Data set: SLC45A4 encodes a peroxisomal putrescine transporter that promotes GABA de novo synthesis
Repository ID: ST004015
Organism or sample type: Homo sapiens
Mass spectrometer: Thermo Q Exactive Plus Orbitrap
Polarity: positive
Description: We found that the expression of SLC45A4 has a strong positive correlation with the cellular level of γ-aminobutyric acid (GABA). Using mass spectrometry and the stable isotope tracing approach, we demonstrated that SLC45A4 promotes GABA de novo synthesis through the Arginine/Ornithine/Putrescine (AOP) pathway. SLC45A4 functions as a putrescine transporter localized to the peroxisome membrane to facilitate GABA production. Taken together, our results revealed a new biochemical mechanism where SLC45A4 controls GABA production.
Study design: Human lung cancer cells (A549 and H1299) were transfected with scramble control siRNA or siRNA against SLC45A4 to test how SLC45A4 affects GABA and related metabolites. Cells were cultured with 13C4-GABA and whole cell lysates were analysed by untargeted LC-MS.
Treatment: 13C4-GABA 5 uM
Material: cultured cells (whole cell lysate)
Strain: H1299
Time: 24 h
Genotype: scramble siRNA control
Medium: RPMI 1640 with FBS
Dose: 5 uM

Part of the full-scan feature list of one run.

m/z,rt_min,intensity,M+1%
227.069,5.90,1.1e5,-
226.072,5.90,7.6e4,-
283.992,5.90,3.4e4,-
136.204,5.90,3.3e4,-
280.175,5.90,3.2e4,-
398.975,5.90,3.2e4,-
260.043,5.91,1.8e5,-
186.043,5.91,1.6e5,-
194.117,5.91,9.5e4,-
207.078,5.91,5.6e4,-
157.974,5.91,2.0e5,-
234.071,5.91,1.6e5,-
158.972,5.91,8.2e4,-
218.094,5.91,5.8e4,-
378.031,5.91,4.1e4,-
311.021,5.91,4.0e4,-
75.100,5.91,3.6e4,-
201.026,5.92,2.8e5,-
163.968,5.92,1.4e5,-
277.046,5.92,8.0e4,-
275.097,5.92,7.9e4,-
241.085,5.92,4.6e4,-
102.055,5.92,4.4e4,-
337.055,5.92,3.6e4,-
202.994,5.93,1.7e5,-
168.052,5.93,9.4e4,-
112.979,5.93,6.1e4,-
141.998,5.93,5.1e4,-
143.994,5.93,1.6e5,-
119.077,5.93,1.3e5,-
185.045,5.93,1.1e5,-
118.093,5.93,1.1e5,-
159.970,5.93,8.7e4,-
125.025,5.93,7.5e4,-
114.055,5.93,7.1e4,-
107.120,5.93,4.8e4,-
236.020,5.93,4.7e4,-
166.048,5.93,4.5e4,-
225.196,5.93,4.1e4,-
158.117,5.93,3.3e4,-
